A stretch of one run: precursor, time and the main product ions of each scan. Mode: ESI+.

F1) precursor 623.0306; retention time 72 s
393.9799 57
475.9980 47
478.0078 41
540.0096 100
558.0190 38

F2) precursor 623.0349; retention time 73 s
333.9474 21
475.9957 23
477.9909 37
540.0029 100
558.0151 61
623.0291 86

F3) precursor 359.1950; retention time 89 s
70.0592 17
84.0758 11
86.0907 8
110.0679 100
116.0647 7
122.0688 13
129.0992 16
137.0915 5
185.1030 19
185.1618 7
195.1146 15
213.1210 30
214.1262 12
237.1391 7
244.1237 9
252.1173 5
254.1611 16
272.1696 9
283.1725 8
341.6821 5

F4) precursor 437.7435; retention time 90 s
70.0599 40
84.0749 5
98.0576 14
126.0527 14
127.0836 100
129.0988 43
147.0748 10
155.0802 75
167.1156 5
186.1220 33
187.1259 6
195.1115 21
244.1287 66
245.1313 9
252.1326 14
283.1803 39
284.1776 6
293.1656 7
312.1821 8
372.2287 12
380.2299 64
381.2357 6

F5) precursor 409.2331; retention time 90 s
70.0613 9
98.0569 17
112.0842 5
116.0674 8
126.0527 8
129.0990 14
136.0731 100
137.0771 10
147.0769 7
167.1154 7
181.0965 29
182.0979 6
186.1224 11
195.1129 5
202.0913 5
226.1185 10
227.1043 10
244.1291 26
258.0768 9
283.1762 18
312.6725 5
380.2287 12

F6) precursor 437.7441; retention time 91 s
70.0597 68
98.0562 17
126.0515 15
127.0835 100
128.0861 11
129.0999 39
147.0747 19
155.0785 76
156.0821 7
167.1162 11
186.1217 39
187.1260 7
195.1093 9
227.1026 8
244.1285 78
245.1342 15
252.1380 9
283.1754 60
284.1797 13
372.2306 6
380.2328 50
381.2349 11

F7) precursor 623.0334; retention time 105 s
415.9790 39
476.0023 58
477.9953 58
540.0071 100
623.0396 84

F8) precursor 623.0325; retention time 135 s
455.9832 35
475.9882 33
477.9872 51
540.0089 99
558.0084 47
623.0245 100

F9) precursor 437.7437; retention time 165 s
70.0599 56
98.0559 17
126.0520 25
127.0833 100
128.0854 11
129.0997 49
147.0744 12
155.0795 60
167.1158 9
172.1055 5
186.1224 27
195.1107 11
227.1020 7
244.1294 62
245.1325 8
252.1332 8
283.1778 47
284.1789 7
312.1783 6
372.2266 5
380.2313 43
381.2350 11

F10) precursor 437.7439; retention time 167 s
70.0601 49
98.0569 16
126.0513 18
127.0834 100
128.0850 6
129.0989 28
130.0461 6
147.0742 19
155.0796 65
167.1139 5
168.1201 6
186.1228 23
195.1107 14
227.1009 8
244.1295 67
245.1272 11
252.1366 7
283.1758 35
284.1819 10
312.1825 9
380.2302 37
381.2337 11

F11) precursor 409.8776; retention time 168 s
70.0596 94
84.0399 17
84.0751 17
98.0530 15
105.0617 71
110.0671 79
126.0521 25
127.0835 54
129.0988 72
155.0797 70
164.0333 13
166.0589 18
181.0558 28
186.1204 46
207.1224 28
216.0959 20
235.1183 43
245.1122 100
252.1352 15
266.1165 16
274.1290 30
283.1750 64

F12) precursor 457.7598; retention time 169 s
70.0597 100
98.0555 71
126.0523 74
127.0580 10
127.0827 12
129.0989 74
147.0747 34
155.0789 19
167.1160 29
186.1227 41
195.1117 42
196.1146 10
227.1022 15
244.1281 90
245.1292 10
283.1779 81
284.1794 19
312.1794 24
312.6816 15
360.7087 18
361.2049 16
380.2302 58

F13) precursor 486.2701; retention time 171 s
70.0599 53
98.0556 17
126.0520 30
127.0834 100
128.0870 8
129.0991 26
147.0739 10
155.0797 88
167.1154 12
186.1223 19
195.1107 20
229.1527 11
244.1290 54
245.1335 8
252.1327 21
283.1771 47
284.1800 11
312.1800 10
349.1909 6
380.2310 62
381.2333 11
477.2802 14

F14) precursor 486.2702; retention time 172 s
70.0597 47
98.0557 23
126.0515 27
127.0833 100
128.0856 6
129.0988 24
147.0739 10
155.0794 85
156.0820 8
167.1164 10
186.1227 21
195.1114 19
244.1295 52
252.1337 18
283.1762 51
284.1792 9
312.1791 10
360.7072 8
380.2309 56
381.2333 14
409.2324 6
477.2841 15

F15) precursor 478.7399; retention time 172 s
70.0592 12
84.0404 24
110.0677 100
129.0636 19
167.0898 23
185.1022 26
195.0868 12
195.1109 17
213.1226 68
237.1344 12
240.0967 11
252.1034 11
254.1600 71
255.1591 10
297.1173 16
369.2252 18
446.1808 12
463.2076 31
464.2132 10
466.2811 87
467.2838 26
478.7438 18

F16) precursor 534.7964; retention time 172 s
70.0610 24
98.0546 14
126.0507 33
127.0833 62
129.0992 12
155.0791 100
156.0819 10
167.1164 13
195.1113 14
244.1288 39
245.1353 8
252.1356 21
283.1764 26
312.1789 11
349.1861 13
360.7069 12
380.2314 48
381.2307 12
409.2331 9
457.7597 10
477.2840 17
526.2997 13

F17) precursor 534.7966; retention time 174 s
70.0599 43
98.0564 31
126.0523 37
127.0835 100
129.0991 19
147.0714 11
155.0791 99
156.0818 12
167.1161 18
186.1216 12
195.1110 35
244.1296 49
252.1355 23
283.1764 40
312.1812 9
349.1884 11
360.7088 12
380.2307 68
381.2341 13
457.7603 13
477.2856 22
526.2987 16

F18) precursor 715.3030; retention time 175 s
213.1243 5
618.2479 12
619.2575 4
715.3049 100

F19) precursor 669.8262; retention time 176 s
70.0604 38
101.0661 33
110.0649 26
127.0822 17
129.0995 28
155.0789 25
186.1223 27
235.1182 25
245.1142 100
246.1139 15
283.1772 52
309.1201 55
327.1307 41
384.1506 77
385.1566 15
429.2252 17
429.7346 16
478.2581 18
478.7589 15
527.2839 62
614.3396 23
669.8316 24

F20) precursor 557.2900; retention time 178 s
70.0596 45
98.0556 11
126.0536 20
127.0852 11
129.0999 23
155.0782 10
167.1153 16
183.0767 21
213.1212 13
226.1181 29
244.1286 45
266.1152 100
267.1143 11
283.1425 16
310.1776 10
335.1675 11
372.2283 9
376.2083 9
411.2377 26
424.7387 13
508.2831 22
509.2875 10

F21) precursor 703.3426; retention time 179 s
70.0586 14
71.0638 3
110.0691 4
126.0541 5
167.1185 5
238.1183 6
244.1283 18
245.1427 4
266.1146 100
267.1197 12
335.1720 47
336.1765 8
341.1821 48
342.1869 10
363.1658 41
364.1645 4
432.2280 8
438.2332 44
439.2379 17
460.2203 10
535.2902 26
536.2917 12

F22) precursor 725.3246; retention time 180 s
597.2639 25
598.2652 11
681.3239 7
682.2918 5
708.3055 7
725.3231 100

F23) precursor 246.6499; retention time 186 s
70.0599 24
86.0915 100
95.0571 7
103.0508 6
112.0826 34
115.0841 15
120.0780 15
124.0817 7
127.0869 12
132.0986 10
138.0601 5
140.0772 9
155.0784 9
158.0927 11
166.0855 8
173.0888 16
197.1002 19
214.1266 12
232.1396 62
233.1430 8

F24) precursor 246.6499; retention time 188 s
69.0645 8
70.0602 7
75.0515 6
86.0918 100
109.0621 9
112.0833 11
115.0825 12
116.0684 9
120.0777 24
132.0960 12
140.0767 12
155.0795 7
158.0895 6
166.0830 12
169.1096 8
172.1100 8
175.1185 13
197.0986 11
214.1290 8
215.1091 8
232.1395 72
233.1400 8

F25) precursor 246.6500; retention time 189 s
70.0599 13
86.0914 100
87.0937 9
95.0552 12
112.0832 20
115.0829 24
116.0682 9
120.0778 25
127.0841 6
140.0795 28
155.0791 8
158.0897 15
166.0847 9
172.1072 7
173.0906 12
175.1172 9
197.1012 29
198.0999 7
214.1299 6
215.1177 10
232.1391 84
233.1457 11

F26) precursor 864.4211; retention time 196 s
243.1088 12
257.1284 22
258.1097 25
266.1121 100
267.1147 12
275.1334 18
335.1740 50
336.1729 9
363.1673 68
364.1694 17
372.1583 11
389.1808 18
448.2589 57
449.2604 11
476.2521 49
533.2737 31
534.2766 11
550.2955 21
590.2935 10
599.3117 16
696.3656 40
697.3708 15

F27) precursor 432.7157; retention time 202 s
70.0594 66
84.0396 30
86.0910 10
101.0677 34
115.0462 16
129.0634 10
130.0468 49
147.0761 24
169.0574 15
183.0744 15
183.1493 24
238.1143 12
241.0826 34
242.0857 11
257.1240 12
258.1093 17
266.1137 100
267.1170 23
268.1669 15
315.1288 10
335.1755 14
422.2372 10

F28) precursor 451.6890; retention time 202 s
84.0398 9
246.0986 11
266.1145 9
281.1206 19
286.1230 11
295.1205 12
301.1274 18
309.1430 20
323.1361 41
324.1326 11
356.1436 15
364.6559 100
365.1526 75
365.6505 20
378.6527 18
379.1532 20
379.6508 9
387.6606 12
429.1782 17
429.6817 10
443.1772 14
451.6953 9

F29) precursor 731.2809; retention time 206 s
115.0467 24
158.0912 17
175.1178 56
185.0531 22
199.0691 46
202.0841 19
242.0774 27
286.1019 34
299.0983 28
304.1599 50
314.0991 33
343.1243 21
382.1357 32
400.1501 34
410.1314 17
428.1416 44
433.2068 60
548.2330 100
549.2305 27
556.2011 21
661.3164 67
662.3177 25

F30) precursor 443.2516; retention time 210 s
70.0600 39
71.0647 5
72.0751 7
127.0832 13
142.0834 17
169.0940 5
187.1063 54
188.1113 4
229.1543 100
230.1578 13

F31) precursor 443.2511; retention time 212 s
70.0598 30
127.0838 6
142.0850 12
183.1482 5
187.1069 47
229.1541 100
230.1577 14
231.1612 3

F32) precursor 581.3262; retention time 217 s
70.0601 47
195.1117 13
197.1028 19
199.1395 9
213.1336 11
214.1284 22
247.1676 18
261.1635 64
279.1337 100
280.1363 18
295.6929 17
299.2198 19
309.6900 43
310.1910 20
327.2144 66
328.2159 9
358.2200 10
363.2086 8
424.2661 15
432.2645 10
529.3135 15
530.3175 8

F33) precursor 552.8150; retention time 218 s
70.0598 29
126.0542 7
170.1259 19
184.1252 81
195.1117 14
225.1702 12
233.1523 24
242.1977 12
266.1507 15
270.1923 36
279.1326 100
280.1353 25
281.1774 23
292.1654 6
295.1587 6
335.2085 16
363.2055 8
367.2447 7
432.2626 8
529.3156 8
530.3180 9
544.2770 6

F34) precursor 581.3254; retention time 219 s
70.0598 39
195.1090 19
197.1024 20
199.1406 11
213.1396 24
214.1302 18
247.1669 20
261.1636 58
266.1449 7
279.1354 100
280.1369 24
295.6938 7
299.2211 22
309.6903 49
310.1919 28
327.2126 65
328.2160 11
335.2048 13
358.2171 14
424.2706 9
529.3118 12
544.2767 9

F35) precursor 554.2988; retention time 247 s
70.0599 40
98.0558 10
120.0771 57
126.0518 19
167.1184 18
181.1139 44
195.1124 62
219.1490 25
244.1433 12
247.1404 10
279.1338 52
280.1340 15
292.1671 40
361.2260 22
376.1877 42
389.2191 100
390.2208 20
458.2806 23
459.2794 9
473.2455 11
474.2436 11
486.2686 9

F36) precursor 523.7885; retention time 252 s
70.0596 41
98.0573 18
116.0687 46
120.0780 100
126.0506 23
143.1152 48
167.1174 12
171.1108 25
181.1116 14
194.1235 17
195.1115 37
226.1182 25
227.1048 15
292.1642 12
318.1847 13
323.1685 22
341.1823 29
365.2267 11
389.2212 11
415.2442 11
438.2357 53
439.2367 22

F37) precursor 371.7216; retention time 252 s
70.0605 38
72.0757 9
86.0916 44
106.0458 18
127.0824 16
142.0816 27
169.0981 9
181.0817 5
183.1485 100
184.1520 16
187.1062 81
188.1056 6
211.1429 92
212.1474 11
215.1025 24
219.1369 7
294.1479 5
310.2137 20
311.2170 5
312.1541 34
313.1640 7
326.1768 6

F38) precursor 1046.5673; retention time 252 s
226.1178 10
318.1871 8
341.1839 7
365.2140 7
415.2343 12
420.2244 8
438.2362 38
439.2394 9
512.2874 16
535.2894 71
536.2939 26
609.3381 21
610.3537 7
614.3310 7
632.3396 69
633.3497 19
706.3964 6
729.3919 100
730.4005 31
731.4053 8
876.4651 14
1046.5718 11

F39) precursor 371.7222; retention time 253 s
70.0604 31
72.0756 15
86.0921 54
88.0343 8
106.0466 18
127.0833 14
128.0703 4
142.0839 27
169.0966 6
183.1475 100
184.1523 17
185.1656 14
187.1066 82
188.1072 7
211.1432 94
212.1456 15
213.1593 6
215.1029 16
219.1340 6
282.2191 8
310.2132 16
312.1573 25

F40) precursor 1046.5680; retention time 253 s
195.1105 7
226.1194 5
318.1823 5
341.1794 10
387.2375 5
415.2381 6
438.2355 34
439.2356 8
512.2874 11
513.2876 5
535.2879 64
536.2936 17
609.3412 14
614.3278 9
632.3401 59
633.3490 16
706.3875 7
729.3929 100
730.4002 42
731.3967 9
876.4595 9
1046.5665 18

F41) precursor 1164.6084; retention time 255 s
195.1172 4
376.1869 8
473.2390 24
498.2814 4
570.2945 29
571.2909 7
595.3190 4
667.3450 82
668.3503 24
669.3348 4
693.3806 4
764.3990 15
765.4036 6
861.4511 100
862.4516 47
863.4600 9
864.4685 5
1164.6128 15

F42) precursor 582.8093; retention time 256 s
70.0602 33
72.0748 12
98.0552 16
120.0771 46
126.0514 31
167.1152 18
177.1010 100
181.1138 50
195.1130 47
205.0954 44
264.1673 20
279.1345 100
292.1644 31
304.1668 12
376.1862 64
377.1904 21
389.2210 68
390.2225 15
473.2404 46
474.2472 13
498.2683 13
570.2924 38

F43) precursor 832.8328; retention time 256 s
70.0596 6
86.0910 8
229.1535 100
230.1547 12
245.0743 10
312.1523 4
340.1475 6
360.1096 4
362.1140 3
409.1746 7
442.1618 5
455.1722 12
456.1794 4
541.2259 7
584.2151 5
656.2479 4
699.2521 5
767.2829 4

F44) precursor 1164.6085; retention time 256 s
195.1067 4
376.1897 12
473.2393 36
474.2460 8
498.2787 8
570.2916 27
571.2985 12
572.2996 3
595.3250 8
596.3252 3
667.3457 100
668.3522 27
669.3522 9
692.3687 6
764.3940 20
765.4003 10
861.4511 98
862.4523 46
863.4513 16
864.4697 4
960.5191 7
1164.6130 16

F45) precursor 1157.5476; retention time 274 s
157.0566 5
198.1214 6
226.1178 57
227.1230 10
279.1346 100
280.1377 12
337.1410 5
355.1639 14
389.1854 13
446.2054 5
487.2148 11
504.2482 62
505.2547 16
551.2872 8
585.2991 5
667.3073 10
668.3079 5
728.3605 7
877.4579 6
886.4001 5
1082.4948 5
1083.5095 6

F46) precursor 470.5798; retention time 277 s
70.0601 10
86.0920 76
110.0675 71
123.0373 10
132.0982 27
136.0740 44
152.0809 11
155.0807 12
166.0597 21
179.0914 10
197.1020 31
207.0869 11
207.1245 25
208.0697 24
225.0977 100
235.1214 24
261.1230 9
277.1169 12
285.1338 8
372.1656 39
424.7047 13
425.2088 13

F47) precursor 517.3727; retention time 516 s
97.0588 5
99.0378 5
109.0591 6
255.1158 7
267.1198 5
277.1049 6
293.1411 7
517.3737 100

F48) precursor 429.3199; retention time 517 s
97.0612 7
109.0612 5
139.0008 7
149.0931 5
235.1334 6
255.1182 9
429.3198 100

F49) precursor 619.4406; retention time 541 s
99.0410 5
123.0407 5
139.0764 6
181.0844 10
209.0809 6
237.1045 5
253.1063 6
277.1376 7
295.1503 5
367.1714 6
393.9821 6
477.9930 6
619.4408 100

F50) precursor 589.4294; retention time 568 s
109.0954 5
311.1497 5
373.1310 5
589.4281 100

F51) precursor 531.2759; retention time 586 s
107.0824 4
109.0958 4
119.0822 100
120.0852 12
123.0379 10
133.0617 18
135.0772 7
181.0820 10
195.0961 5
205.0888 5
209.0781 5
255.1175 4
263.1300 12
267.1160 6
279.1162 4
281.1341 6
529.3795 5

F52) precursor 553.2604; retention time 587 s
99.0387 8
123.0393 9
123.0797 5
137.0518 5
163.0750 7
253.1081 5
267.1211 8
271.1106 5
295.1602 5
297.1318 5
307.1547 6
311.1497 7
321.1318 5
419.1841 11
550.6257 6
553.2563 100

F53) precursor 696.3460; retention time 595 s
337.0262 6
393.0880 14
469.1140 3
525.1821 15
526.1821 5
581.2440 58
582.2462 22
637.3066 27
638.3121 10
659.2881 100
660.2939 25

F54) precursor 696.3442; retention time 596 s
337.0246 7
393.0859 14
394.0899 3
525.1820 17
526.1791 4
581.2461 56
582.2466 20
583.2499 5
637.3068 24
638.3104 11
659.2879 100
660.2913 27

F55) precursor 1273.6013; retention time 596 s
581.2441 25
582.2475 9
637.3060 100
638.3087 35
639.3076 9

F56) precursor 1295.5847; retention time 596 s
581.2452 4
637.3072 14
638.3102 13
639.3157 3
659.2892 100
660.2921 29
661.3047 7
734.5766 5
756.5477 3

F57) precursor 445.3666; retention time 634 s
99.0409 5
107.0811 3
123.0422 9
181.0832 9
184.0709 3
197.0815 5
237.1100 5
237.1474 4
255.1168 6
313.1613 5
443.2334 3
443.3513 12
445.3676 100

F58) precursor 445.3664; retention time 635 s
95.0844 4
121.0603 5
123.0372 11
183.0627 14
443.3529 7
445.3666 100

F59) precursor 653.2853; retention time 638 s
99.0207 19
109.0992 7
123.0400 10
137.0575 8
147.1158 24
210.0804 7
237.1091 10
295.1119 7
329.0968 30
330.1031 8
341.1584 8
351.1803 7
353.0033 35
409.0631 66
410.0707 10
485.1020 10
541.1577 68
542.1635 14
597.2219 100
598.2206 46
599.2258 12
653.2847 54

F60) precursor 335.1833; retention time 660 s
69.0636 35
81.0660 30
83.0807 100
93.0673 28
95.0810 62
97.0605 44
97.0966 80
100.0718 48
107.0812 42
109.0989 48
111.0755 51
111.1128 46
114.0872 59
121.0989 56
125.0923 40
128.1024 24
135.1140 69
139.1092 32
149.1302 59
163.1464 23
303.3054 41
321.3164 50

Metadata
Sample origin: Homo sapiens
MS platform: maXis
Clinical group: cystic fibrosis
Material: sputum
Extract: ethyl acetate and methanol
Method: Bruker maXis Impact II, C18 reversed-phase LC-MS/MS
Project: Longitudinal CF Sputum Samples
Repository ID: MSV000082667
